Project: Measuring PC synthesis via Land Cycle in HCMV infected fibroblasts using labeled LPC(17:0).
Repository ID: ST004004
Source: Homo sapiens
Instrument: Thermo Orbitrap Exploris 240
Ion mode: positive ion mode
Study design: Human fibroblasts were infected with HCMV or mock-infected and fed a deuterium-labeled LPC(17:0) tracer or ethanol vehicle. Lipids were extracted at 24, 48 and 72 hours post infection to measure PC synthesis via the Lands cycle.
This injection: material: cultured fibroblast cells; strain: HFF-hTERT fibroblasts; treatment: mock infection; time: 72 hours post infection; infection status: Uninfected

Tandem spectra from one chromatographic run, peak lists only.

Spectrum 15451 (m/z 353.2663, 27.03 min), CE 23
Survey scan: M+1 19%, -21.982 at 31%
strong (>30%): 353.2664
weak (<5%): 94.0092 106.8538 137.9982 188.0491 210.9507 266.7596 267.7445 307.0467 323.7096

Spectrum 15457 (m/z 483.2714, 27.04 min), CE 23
strong (>30%): 89.0597 130.9797 131.0185 133.0858 167.0634 192.8332

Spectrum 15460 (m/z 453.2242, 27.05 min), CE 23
strong (>30%): 453.2242
medium (5-30%): 114.8502 211.2395 252.0608 274.3397 276.7868 442.2592

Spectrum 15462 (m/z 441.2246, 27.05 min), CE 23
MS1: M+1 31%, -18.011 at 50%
strong (>30%): 441.2246
weak (<5%): 88.9725 157.8149 219.8463 248.1044 256.1356 309.2102 317.7840 348.0696 390.3822

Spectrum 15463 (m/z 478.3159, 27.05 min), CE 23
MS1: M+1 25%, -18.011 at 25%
strong (>30%): 64.9978 104.0242 175.8856 335.0319

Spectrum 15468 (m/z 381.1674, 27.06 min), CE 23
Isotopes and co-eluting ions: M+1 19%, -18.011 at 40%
strong (>30%): 381.1672
weak (<5%): 259.0956 331.7930

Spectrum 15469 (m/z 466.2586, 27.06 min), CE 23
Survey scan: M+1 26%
strong (>30%): 66.0736 128.1643 165.7927 195.7722

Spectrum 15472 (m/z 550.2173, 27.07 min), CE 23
strong (>30%): 63.5096 68.1806 89.4145 92.4907 172.7306 247.9564 490.4890

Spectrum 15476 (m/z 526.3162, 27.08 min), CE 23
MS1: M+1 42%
strong (>30%): 133.0859 160.1572 177.1123 223.7499 327.2020 412.9308

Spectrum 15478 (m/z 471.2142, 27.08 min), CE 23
strong (>30%): 471.2146
medium (5-30%): 58.9909 94.0830 392.9672 465.2171

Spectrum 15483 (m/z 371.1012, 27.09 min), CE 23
strong (>30%): 355.0696
medium (5-30%): 52.9711 73.0468 82.9332 351.8008

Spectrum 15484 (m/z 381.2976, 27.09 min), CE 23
strong (>30%): 381.2982
medium (5-30%): 202.0654
weak (<5%): 56.0190 64.0044 76.0997 121.0945 143.0292 149.0972

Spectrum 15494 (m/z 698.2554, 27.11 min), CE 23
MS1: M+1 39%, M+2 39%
strong (>30%): 112.0735 201.9408 221.0852 232.7454 239.0954 295.1034 369.1220 571.8455

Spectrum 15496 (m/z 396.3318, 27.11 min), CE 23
strong (>30%): 71.0972 134.1173 174.0436 378.3396

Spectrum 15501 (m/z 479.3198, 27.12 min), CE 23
strong (>30%): 61.9705 81.0628 144.9295 185.1717 202.0886 248.9248

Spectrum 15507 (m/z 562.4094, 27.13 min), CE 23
strong (>30%): 199.8833 200.2176 218.9565 475.0019

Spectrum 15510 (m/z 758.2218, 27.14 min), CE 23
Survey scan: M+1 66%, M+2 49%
strong (>30%): 299.0617 355.0694 359.0280 415.0363 429.0883 503.1064
medium (5-30%): 149.0452 167.0556 184.0736 221.0845 225.0435 239.0949 281.0506 295.1039 341.0185 758.2249
weak (<5%): 93.8583 93.8713 123.1085 124.9782 156.8232 197.9504 252.2084 377.2467 414.9726 445.0429 641.8358

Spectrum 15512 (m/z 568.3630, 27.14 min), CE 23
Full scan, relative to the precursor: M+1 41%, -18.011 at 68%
strong (>30%): 164.1901 182.1882 286.7579 384.3138 541.4098

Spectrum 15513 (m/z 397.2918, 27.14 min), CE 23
strong (>30%): 57.0698 81.0700 127.1117 134.1175 275.2644 307.0337 380.3513 397.2953
medium (5-30%): 52.0477 179.0900 284.2521

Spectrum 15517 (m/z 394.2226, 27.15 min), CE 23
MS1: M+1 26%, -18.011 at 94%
strong (>30%): 58.9257 59.0808 79.9419 144.8600 202.0655 261.9806

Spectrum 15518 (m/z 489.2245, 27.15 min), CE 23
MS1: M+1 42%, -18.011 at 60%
strong (>30%): 489.2255
weak (<5%): 88.9783 124.9241 243.7840

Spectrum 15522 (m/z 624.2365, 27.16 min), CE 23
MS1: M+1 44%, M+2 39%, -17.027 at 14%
strong (>30%): 80.9480 103.1334 239.0942 255.8646 360.9598 369.1218 459.5461 612.1588

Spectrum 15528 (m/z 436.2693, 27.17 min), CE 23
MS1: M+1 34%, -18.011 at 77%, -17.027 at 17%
strong (>30%): 106.8839 126.9494 157.1426 210.0383 383.7045

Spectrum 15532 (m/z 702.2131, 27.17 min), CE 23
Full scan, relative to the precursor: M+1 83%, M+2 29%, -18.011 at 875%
strong (>30%): 88.9784 211.9328 355.0694 440.1281 531.2174

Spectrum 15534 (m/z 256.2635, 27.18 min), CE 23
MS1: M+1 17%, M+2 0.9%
strong (>30%): 256.2632

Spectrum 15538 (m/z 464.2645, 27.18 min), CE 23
strong (>30%): 120.9338 134.9162 138.0993 180.1901

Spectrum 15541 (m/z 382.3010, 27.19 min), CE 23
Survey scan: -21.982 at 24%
strong (>30%): 382.3017
medium (5-30%): 85.8761 124.8766 183.9400 189.2182 236.2572

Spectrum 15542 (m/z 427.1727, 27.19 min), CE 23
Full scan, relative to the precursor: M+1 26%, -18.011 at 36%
strong (>30%): 427.1722
medium (5-30%): 161.9794 351.2554 371.2227 405.9866

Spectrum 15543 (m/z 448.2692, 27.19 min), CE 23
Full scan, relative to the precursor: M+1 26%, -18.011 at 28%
strong (>30%): 108.8849 202.0956 255.0987 410.0153 430.1492

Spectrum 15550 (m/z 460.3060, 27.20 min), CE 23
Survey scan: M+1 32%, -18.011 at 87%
strong (>30%): 61.2840 81.1159 115.0622 122.0548 134.2863 209.5430 229.3767

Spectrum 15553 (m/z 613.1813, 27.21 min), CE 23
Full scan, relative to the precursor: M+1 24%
strong (>30%): 190.1971 355.0707 356.0712 357.0681 358.0687
medium (5-30%): 119.9829 246.1336 358.0409 464.7329

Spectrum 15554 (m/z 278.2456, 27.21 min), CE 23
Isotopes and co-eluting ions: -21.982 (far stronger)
strong (>30%): 149.0235 278.2453
medium (5-30%): 56.9066 80.9479 130.0966 135.9639

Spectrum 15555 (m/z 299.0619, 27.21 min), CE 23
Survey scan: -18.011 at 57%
strong (>30%): 225.1279 240.7484 299.0622
medium (5-30%): 67.0573 70.0907 96.0156 198.1818 214.8272

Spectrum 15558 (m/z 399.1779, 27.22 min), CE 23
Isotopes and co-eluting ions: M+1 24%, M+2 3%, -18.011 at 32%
strong (>30%): 399.1778
weak (<5%): 116.1072 134.1173 245.8859 278.2017 380.3521 381.3547

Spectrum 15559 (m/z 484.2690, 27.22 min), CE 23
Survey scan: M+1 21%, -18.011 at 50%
strong (>30%): 484.2746
medium (5-30%): 74.0170 89.0596 89.9747 90.8968 118.0204 133.0860 187.8028 209.1180 221.1690 289.0599 423.2412 428.2884 467.3585

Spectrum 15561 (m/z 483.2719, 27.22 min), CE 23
strong (>30%): 483.2715
medium (5-30%): 427.2860
weak (<5%): 91.9024 112.0682 179.9945 220.9514 386.9929 473.8535

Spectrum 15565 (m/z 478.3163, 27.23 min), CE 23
strong (>30%): 54.9983 95.0664 124.1326 200.9962 297.1841 304.0944 397.8054 399.1581

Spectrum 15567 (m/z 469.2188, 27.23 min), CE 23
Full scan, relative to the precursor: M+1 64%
strong (>30%): 469.2197
medium (5-30%): 50.9220 61.0341 445.4581

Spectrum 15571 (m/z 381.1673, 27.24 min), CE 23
strong (>30%): 381.1673
weak (<5%): 111.1160 298.1414

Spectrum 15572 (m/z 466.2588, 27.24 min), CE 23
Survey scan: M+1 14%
strong (>30%): 50.2313 86.7611 100.8775 121.1849 215.9432 386.3887
